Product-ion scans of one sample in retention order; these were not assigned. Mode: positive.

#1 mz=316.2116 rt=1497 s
strong (>30%): 102.0482 123.1281
medium (5-30%): 81.0179 114.9498 128.0349
weak (<5%): 61.9229

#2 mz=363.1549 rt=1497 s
strong (>30%): 136.0191 164.9541 181.9868
medium (5-30%): 118.9767 123.0687 147.0555

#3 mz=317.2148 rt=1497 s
strong (>30%): 102.0302 103.0646
medium (5-30%): 61.9302 115.0393 124.0058
weak (<5%): 84.0306 116.0708 128.1549 129.0714

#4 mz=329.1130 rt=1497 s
strong (>30%): 210.9525 221.9985 240.0174 268.9164
medium (5-30%): 123.9375 211.9367 212.9871 222.9942 237.1333 238.0934 241.0031 251.0041 267.9796 286.0855

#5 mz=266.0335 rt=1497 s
strong (>30%): 149.9381 194.0489
medium (5-30%): 116.9917 183.0063 191.9529 211.9373 237.9426 255.7935
weak (<5%): 220.0183 234.0472 251.9392

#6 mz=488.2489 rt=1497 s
strong (>30%): 135.9814 164.8915 181.9680
medium (5-30%): 123.0919 147.1283
weak (<5%): 99.1377 113.0483 130.9799

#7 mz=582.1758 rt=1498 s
strong (>30%): 237.9164 401.0669
medium (5-30%): 165.0303 181.9416 219.9950 255.9468 356.0112 383.0913
weak (<5%): 194.1396 252.0209 383.9557 385.0871 401.9219

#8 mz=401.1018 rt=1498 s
strong (>30%): 194.1242 237.8736
medium (5-30%): 105.0434 166.0202 186.9009 212.0090 220.0370 242.2413 251.9930 255.9045
weak (<5%): 165.0776 201.1220 277.0916 384.1529

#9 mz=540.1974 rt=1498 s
strong (>30%): 239.9527 285.9980
medium (5-30%): 165.0151 182.0106 269.0548 301.0055
weak (<5%): 136.0115 182.9072 222.9647 268.1226 301.9574 302.9341 312.9976

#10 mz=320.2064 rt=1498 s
strong (>30%): 97.0636 98.9776 111.0805 112.9666
medium (5-30%): 95.0997 101.0178 107.1077 121.0170 123.0197 123.9710 126.9602 130.1340 138.9659 288.0172

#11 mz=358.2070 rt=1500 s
strong (>30%): 88.9491 102.9271 132.9624
medium (5-30%): 86.9751 130.9441 146.9860 175.0881 212.0778 240.1374 240.9589 268.9838 269.9886
weak (<5%): 208.9788 212.9939

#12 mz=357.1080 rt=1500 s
strong (>30%): 210.9640 240.0144 268.9997
medium (5-30%): 211.8990 212.9359 222.0581 238.0765 239.0603 241.0254 251.0893 265.9652 267.0179 268.0831 286.1391

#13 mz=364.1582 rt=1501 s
strong (>30%): 136.0338 136.9807 164.9558 165.9521 181.9400 183.0362
medium (5-30%): 119.0786 120.0456 124.0505 146.9259 147.9482 236.0812 318.0793 346.2901

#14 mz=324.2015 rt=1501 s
strong (>30%): 95.0715 96.9861 99.0370 101.0765 112.9849 123.0686 130.9898 139.0708 164.9227 324.2034
medium (5-30%): 111.0706 180.9911 292.1693 306.1213

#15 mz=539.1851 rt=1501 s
strong (>30%): 135.9617 164.9733 182.0552 183.1086 300.0503 300.9722 302.0047
medium (5-30%): 137.0354 148.8947 165.9911 283.0764 284.0454 345.8700 347.9268

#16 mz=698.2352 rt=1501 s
strong (>30%): 84.8981 126.9789 140.9770 145.0433
medium (5-30%): 90.9346 97.1231 132.8879 143.1691 158.9514 163.0103 164.8967 181.9971 335.9611 395.1146

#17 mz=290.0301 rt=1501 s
strong (>30%): 287.9355
medium (5-30%): 100.0361 269.9757
weak (<5%): 82.9414 97.0298 98.8728 111.0748 123.0714 135.0314 160.0311 216.1086 272.0284

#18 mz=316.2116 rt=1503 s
strong (>30%): 102.0169
medium (5-30%): 80.9614 123.0134 128.0172
weak (<5%): 62.0426 84.0667 114.9609

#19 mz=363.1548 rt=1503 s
strong (>30%): 135.9770 164.9716 181.9578
medium (5-30%): 119.0029 122.9922 146.8674

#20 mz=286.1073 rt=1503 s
strong (>30%): 119.0702 223.0532 240.0573
medium (5-30%): 123.0742 135.1647 151.0817 195.0162 199.1337 222.0441 225.0466 226.9836 240.9653 251.1086 254.0396

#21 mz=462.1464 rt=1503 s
strong (>30%): 340.9920 358.8957
medium (5-30%): 72.9905 90.9098 148.9731 166.9061 225.0180 324.9644
weak (<5%): 105.0091 164.9913 182.1035 222.9920 429.0448

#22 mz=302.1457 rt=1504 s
strong (>30%): 115.9733 143.9323
medium (5-30%): 58.9655 86.9646 88.0256 115.1419 187.9986 209.1730 241.8751 270.1214
weak (<5%): 72.9473 94.9881 195.9091 202.0990

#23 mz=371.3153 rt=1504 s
strong (>30%): 101.0395 111.0402 129.0395 146.9541 268.3131 353.0227
medium (5-30%): 135.9726 136.9358 144.0117 223.1887 245.1039 265.0619 298.1148 311.0042

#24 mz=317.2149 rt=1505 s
strong (>30%): 102.0169 103.0012
medium (5-30%): 61.9368 82.0079 115.0732 123.0578 124.1441 128.0621 129.0275
weak (<5%): 83.9398 115.9178 239.0089 271.1440 300.0382

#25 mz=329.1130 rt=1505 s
strong (>30%): 98.9303 210.9373 222.0624 239.9819 268.9616
medium (5-30%): 124.0177 211.9973 213.1900 223.0964 237.0848 240.9834 250.9163 268.1338 286.1389

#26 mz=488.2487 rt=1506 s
strong (>30%): 135.9382 164.9034 181.9740
medium (5-30%): 122.9943
weak (<5%): 96.9549 146.9773 214.9900

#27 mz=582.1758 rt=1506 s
strong (>30%): 237.9386 400.9954
medium (5-30%): 164.9345 182.0588 252.2205 255.8831 356.0352 383.1324 383.9097 401.7374
weak (<5%): 194.0693 251.1474 258.0358 355.1054

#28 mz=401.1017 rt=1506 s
strong (>30%): 194.1095 237.9806
medium (5-30%): 137.0232 166.0019 169.0675 208.0237 220.0805 226.9963 237.1754 243.1488 251.9950 256.0983 319.1260 355.3237

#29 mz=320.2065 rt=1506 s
strong (>30%): 96.9523 99.0319 111.0078 113.0085 123.0311 126.9902
medium (5-30%): 68.9791 95.0380 100.9327 107.0753 121.0774 125.0054 138.9827 149.0707

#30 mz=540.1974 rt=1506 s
strong (>30%): 239.9504 286.1483
medium (5-30%): 136.0005 137.0872 147.0329 165.0483 167.1423 182.0372 225.0472 268.9689 298.9900 300.7116 302.9958 425.1466

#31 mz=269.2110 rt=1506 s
strong (>30%): 56.9492 81.0322 82.9004 85.0142 109.0550 113.0953 122.9698 125.0949 134.9906 137.0335 149.0672 191.1066 204.9707 223.0104

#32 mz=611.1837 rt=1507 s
strong (>30%): 284.9408 285.8461 298.9723 355.1033 355.9435
medium (5-30%): 90.9700 221.0735 221.9901 239.2526 281.9036 299.8994 316.3401 345.9498 401.9278

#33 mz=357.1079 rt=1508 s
strong (>30%): 195.0504 210.9064 239.0394 240.1313 269.0438
medium (5-30%): 212.0743 213.0266 221.9856 238.1380 241.0069 250.9992 267.0526 267.9557 286.0658

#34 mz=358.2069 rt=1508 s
strong (>30%): 88.9821 102.9820 133.0921 211.0236 212.1885 241.0693 269.9660
medium (5-30%): 87.0510 124.0376 175.1614 177.1095 225.1056 305.1366 340.1863

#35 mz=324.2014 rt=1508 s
strong (>30%): 95.1007 97.0143 99.0462 101.0350 112.9268 131.0128 210.9740
medium (5-30%): 71.0112 111.0565 114.0756 116.0776 123.0784 247.0023 292.0273

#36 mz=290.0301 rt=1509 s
strong (>30%): 269.9692 287.9227
medium (5-30%): 96.9700
weak (<5%): 68.9076 99.9316 162.8295 169.0861 173.0120 174.0297 178.9332 181.1295 230.0722 249.9275

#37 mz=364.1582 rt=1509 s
strong (>30%): 136.0504 137.0042 164.9328 166.0345 182.0741
medium (5-30%): 124.0179 147.0607 174.1416 182.9867 186.9753 232.9423 282.9936 314.2674 332.2167

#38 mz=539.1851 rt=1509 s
strong (>30%): 136.1318 165.0112 166.9096 182.0699 281.0266 282.0333 284.0065 299.2030 300.1400 300.9871 302.0038 360.9378 418.0730
medium (5-30%): 402.1750

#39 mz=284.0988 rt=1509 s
strong (>30%): 102.9779 151.9525
medium (5-30%): 87.0626 194.0981 211.0200 212.0298 224.0473 237.9474 239.0262
weak (<5%): 119.0472 146.9922 192.0114 220.0307 221.0093

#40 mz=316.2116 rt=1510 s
strong (>30%): 101.9638 123.0056
medium (5-30%): 80.9876 115.0382 128.1269
weak (<5%): 84.0279

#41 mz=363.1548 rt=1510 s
strong (>30%): 136.0230 164.9266 182.0261
medium (5-30%): 119.0996 123.0119 146.9662

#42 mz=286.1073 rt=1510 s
strong (>30%): 118.9761 223.0848 227.0285 240.0221
medium (5-30%): 83.0246 96.9221 123.0118 135.0839 195.0196 199.0198 222.2040 225.0329 241.0391 251.0906

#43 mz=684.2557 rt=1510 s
strong (>30%): 84.9663 97.0477 126.9448 144.9476 162.1885 162.9205
medium (5-30%): 72.9395 136.1047 144.0613 164.9210 221.2245 241.1267 358.9982 370.9589

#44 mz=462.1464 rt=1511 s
strong (>30%): 340.8968 358.8921
medium (5-30%): 72.9201 90.8761 148.8840 167.0103 224.9362 324.9166 358.1393
weak (<5%): 135.8732 182.0592 342.9077 359.9053 429.0701

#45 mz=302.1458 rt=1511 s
strong (>30%): 116.0834 143.9774
medium (5-30%): 86.9688 115.1232 143.0866 159.0044 188.0261 202.0014 209.0809 249.0601
weak (<5%): 87.8929 89.0444 123.1638 223.8840

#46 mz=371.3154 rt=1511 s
strong (>30%): 100.9715 111.0442 128.9269 147.0656
medium (5-30%): 71.0810 136.9501 142.9153 149.0599 164.8676 242.8764 251.9293 267.9877 284.9047 311.0858

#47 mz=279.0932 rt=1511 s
strong (>30%): 147.1233 148.9318 219.0313
medium (5-30%): 200.9180 233.0493 246.9122
weak (<5%): 158.9946 163.0115 184.8850 205.1337

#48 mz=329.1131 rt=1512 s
strong (>30%): 98.9365 210.9274 240.0453 269.0203
medium (5-30%): 182.9288 212.0710 213.0129 222.1158 223.0601 240.9260 250.0688 251.0065 286.0461 297.0351

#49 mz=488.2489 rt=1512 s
strong (>30%): 136.0284 164.9854 182.0647
medium (5-30%): 112.9114 119.0231 130.9320 169.0205 196.9991 214.9240 312.3341
weak (<5%): 95.0816 146.8591 322.0333 470.1607

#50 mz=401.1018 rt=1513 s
strong (>30%): 194.0192 237.9836 255.9216
medium (5-30%): 105.0081 157.0198 165.0798 173.0795 208.0511 212.0673 219.9892 298.9009 326.9974 356.1955 383.0939

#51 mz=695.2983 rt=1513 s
strong (>30%): 94.9609 257.1088 489.1950
medium (5-30%): 144.0299 154.9055 164.9765 185.9497 190.9365 204.1535 240.0421 286.1460 286.9904 330.1625 430.1171

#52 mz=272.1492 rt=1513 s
strong (>30%): 107.0806 113.1117 115.0270 123.0104 135.1405 163.0537 191.0479 219.0760 236.9965 254.0408
medium (5-30%): 82.9561 97.1022 108.9212 120.9763

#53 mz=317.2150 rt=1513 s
strong (>30%): 102.0360 103.0130 317.2150
medium (5-30%): 109.0945 116.0050 123.0521 124.0531 165.0258 172.1167 196.0629 215.0525 239.0167 252.8985 255.3080

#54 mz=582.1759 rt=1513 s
strong (>30%): 237.9639 401.0832
medium (5-30%): 164.9186 201.0134 219.9940 233.9571 252.1514 253.0253 356.1591 383.1384 401.9588 413.0836 421.7327 520.2141

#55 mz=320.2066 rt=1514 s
strong (>30%): 98.9311 101.0351 111.0533 112.9585 123.0388 124.0146
medium (5-30%): 82.8769 96.9359 108.9586 121.0345 125.0736 127.1580 151.0299 302.0801

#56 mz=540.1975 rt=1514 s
strong (>30%): 240.1372 286.0080 300.9892
medium (5-30%): 136.0459 165.0134 181.9934 223.1266 250.8432 269.0514 282.9415 302.2061 346.9776 361.0000 362.9006

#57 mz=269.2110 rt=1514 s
strong (>30%): 56.9940 80.9071 85.0502 94.9437 107.0190 112.9259 123.0250 133.0167 134.9528 149.0988 151.0067 152.9574 204.9787 251.0770

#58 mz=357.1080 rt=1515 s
strong (>30%): 195.1525 210.9527 239.9835 268.9117
medium (5-30%): 212.9542 222.0723 222.9454 223.9630 239.0486 240.9042 266.0295 267.0076 268.1219 286.1012

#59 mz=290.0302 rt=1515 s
strong (>30%): 269.8836 287.9554
medium (5-30%): 95.0712 97.0424 123.0689 169.1706 258.0588
weak (<5%): 98.9723 130.0582 171.9230 179.1090 209.1074 244.1733

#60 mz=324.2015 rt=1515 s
strong (>30%): 95.0460 97.0180 99.0487 112.9849 131.0470 179.1989 181.1158 210.9887 260.0430 292.1445
medium (5-30%): 86.0743 101.0293 116.0941 162.9746

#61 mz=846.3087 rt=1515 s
strong (>30%): 84.8699 126.8678 144.9025
medium (5-30%): 73.0722 149.9010 211.9877 219.0130 229.1404 241.0838 325.3014 364.9774 400.0429 483.2419

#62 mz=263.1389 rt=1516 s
strong (>30%): 123.1079 137.0412 158.8826 174.9876 186.9286 199.0429 203.1125 218.1526 230.9775 232.1044 244.9024
medium (5-30%): 82.9454 118.9892 131.0488

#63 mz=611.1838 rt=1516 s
strong (>30%): 72.9631 91.0358 149.0386 221.0842 221.9439 285.0464 286.0688 298.8612 355.1425 356.0345
medium (5-30%): 281.1158 282.0226 299.9755 329.7188

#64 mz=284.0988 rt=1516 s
strong (>30%): 102.8891 151.9205
medium (5-30%): 86.9503 191.9359 193.9820 237.9947
weak (<5%): 58.8905 106.0998 119.0152 152.8989 209.8409 210.9594 219.9621 224.1978

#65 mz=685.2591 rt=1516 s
strong (>30%): 84.9533 90.8903 127.0082 144.9694 162.9281
medium (5-30%): 85.9462 145.9776 163.9570 165.0475 285.3265 317.2406 322.6530 359.8751 373.6574

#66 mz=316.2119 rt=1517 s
strong (>30%): 101.9007 123.0896
medium (5-30%): 80.9687 95.0976 112.9200 115.0200 116.0628 127.9702 193.9872 235.0151 238.0349 245.0896 284.0736
weak (<5%): 153.0575

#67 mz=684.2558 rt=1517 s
strong (>30%): 85.0204 90.9448 126.9575 144.8627 162.8946
medium (5-30%): 60.9444 96.8999 102.9465 261.0945 284.9648 340.9742 355.0403 358.8423 370.9434

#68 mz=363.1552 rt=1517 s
strong (>30%): 136.0297 164.9300 181.9391
medium (5-30%): 118.9996 122.9397 146.9712 251.0486 285.0106 331.0585
weak (<5%): 149.0390 183.8707 254.9689 345.3670

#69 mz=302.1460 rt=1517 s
strong (>30%): 115.9695 143.8946
medium (5-30%): 58.9925 86.9876 88.0596 111.0637 112.0245 115.0707 143.0236 188.0071 202.0802
weak (<5%): 84.0155 98.0045 161.0002

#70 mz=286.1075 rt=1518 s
strong (>30%): 119.0044 223.0015 226.9809 240.0419
medium (5-30%): 83.0680 111.0342 122.9818 134.9805 195.0287 199.1632 221.9972 225.0335 241.0766 251.1583

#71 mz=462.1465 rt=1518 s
strong (>30%): 340.9317 358.8694
medium (5-30%): 90.9839 148.9707 166.9173 224.9418 325.0067
weak (<5%): 84.8796 222.8732 341.8535 342.8858 359.7123 428.9216 429.9705

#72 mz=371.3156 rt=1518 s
strong (>30%): 100.9406 111.0031 128.9952 147.0687 268.1878
medium (5-30%): 71.0165 181.0440 226.9789 230.2276 240.0783 299.1253 311.0591 334.9286 339.1689

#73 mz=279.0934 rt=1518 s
strong (>30%): 147.0800 149.0536 218.9985
medium (5-30%): 84.9344 158.9146 175.0949 186.9576 201.0458 214.9409 220.9147 233.0397 247.0402
weak (<5%): 130.9280 191.1079

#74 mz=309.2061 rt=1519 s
strong (>30%): 139.0388 195.0383
medium (5-30%): 125.0472 149.1355 149.9926 150.9698 166.0220 166.9904 175.0863 177.0381 191.0135 217.1835 277.0539 291.0369

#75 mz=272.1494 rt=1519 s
strong (>30%): 253.9966 272.1496
medium (5-30%): 56.9954 95.0529 109.0455 114.9192 123.0793 134.9256 149.0323 177.0523 191.1721 208.0050 219.1307 237.1240

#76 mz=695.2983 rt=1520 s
strong (>30%): 95.0005 186.0902 203.9706 257.0974 286.0753 489.1801
medium (5-30%): 91.0526 137.9243 248.9695 275.1241 300.3258 330.1858 334.0176 421.7802

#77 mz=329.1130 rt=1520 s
strong (>30%): 98.9910 196.8431 210.9206 211.9659 222.0497 239.9882 241.1164 268.0775 268.8701
medium (5-30%): 212.9882 224.9957 238.0756 251.0489 297.1890

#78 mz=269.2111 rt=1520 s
strong (>30%): 56.9251 81.0738 84.9884 94.9881 107.0305 108.9996 111.0660 112.9984 123.0513 133.0095 151.9927 153.0577 222.9995 237.1503

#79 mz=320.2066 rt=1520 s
strong (>30%): 98.9518 112.9779 123.0185 320.2074
medium (5-30%): 97.0826 100.9970 108.9537 121.1091 123.9904 127.0327 139.0724 146.9792 149.0432 167.0010

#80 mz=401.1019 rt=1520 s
strong (>30%): 220.0371 237.8816
medium (5-30%): 84.1211 173.0866 194.0595 200.9701 221.1904 227.0863 251.9771 255.7966 266.3162 323.0848 327.0833 369.0639

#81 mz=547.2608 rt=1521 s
strong (>30%): 186.0690 218.0123 503.1490
medium (5-30%): 94.9455 96.8871 143.9058 187.0785 286.2399 306.9116 312.1182 368.1696 413.2072 444.1146 456.9821

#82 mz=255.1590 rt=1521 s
strong (>30%): 95.1041 97.0473 121.1365 123.0480 135.1173 149.1345 163.0506 177.1107 208.9196 222.9749 224.9523
medium (5-30%): 119.1215 195.1200 226.9344

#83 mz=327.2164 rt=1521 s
strong (>30%): 98.8981 151.0621 195.0839 232.9418 251.0674
medium (5-30%): 109.1052 151.9693 152.9643 153.9492 209.1409 228.0168 281.1730 295.0395 313.0285

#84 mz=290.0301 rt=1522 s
strong (>30%): 269.9951 287.9728
medium (5-30%): 95.0160 96.9617 109.0315 123.0804 168.9903
weak (<5%): 82.8786 98.9962 101.0702 128.8822 179.0913 258.1481

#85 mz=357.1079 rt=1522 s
strong (>30%): 195.0612 210.9659 211.9751 239.0500 239.9518 268.9890
medium (5-30%): 123.9634 212.9322 221.9778 240.9761 265.9788 267.0241 282.9442 286.1025

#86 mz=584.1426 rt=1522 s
strong (>30%): 125.8818 307.1271
medium (5-30%): 83.9099 95.9902 135.9550 162.1026 164.9131 194.9704 238.3021 272.9672 290.9874 331.0683 403.0144 504.1827

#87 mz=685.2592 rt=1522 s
strong (>30%): 84.8996 91.0071 126.8949 145.0292 145.9332 162.9904 299.1283
medium (5-30%): 97.0326 128.0108 163.8682 166.9167 220.8566 229.0867 355.0576

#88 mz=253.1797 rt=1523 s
strong (>30%): 56.9366 105.0150 110.0812 137.0068 141.0143 178.9950 197.1617 221.1585
medium (5-30%): 97.0498 115.0411 122.9795 135.0729 149.0535 193.0650

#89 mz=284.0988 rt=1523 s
strong (>30%): 102.9124 151.9647
medium (5-30%): 87.0323 193.9781 237.8885
weak (<5%): 118.9418 152.9996 191.9320 219.9847 223.9898 252.0561

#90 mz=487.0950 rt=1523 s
strong (>30%): 139.9057 167.8930 214.9807 242.9770
medium (5-30%): 126.0547 136.0854 182.8404 197.0327 209.0932 306.0597 329.1831 331.1219 395.1347 416.1980

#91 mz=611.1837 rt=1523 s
strong (>30%): 239.9554 284.9812 285.9935 299.0562 300.0033 355.0165 356.0588
medium (5-30%): 73.0424 90.8874 221.0016 238.8022 280.9036 401.0446 401.8813

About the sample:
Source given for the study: grassland soil
Acquired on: Orbitrap Fusion
Preparation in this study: Soil extracted with water; analysed by LC-MS on an Orbitrap Fusion.
Study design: Water extract of grassland soil from a prairie biological station was analysed by LC-MS as a tutorial dataset.
Material: soil
Extract: water
Method: Orbitrap Fusion
Setting: prairie grassland
Data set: Konza Prairie soil LCMS analysis
Repository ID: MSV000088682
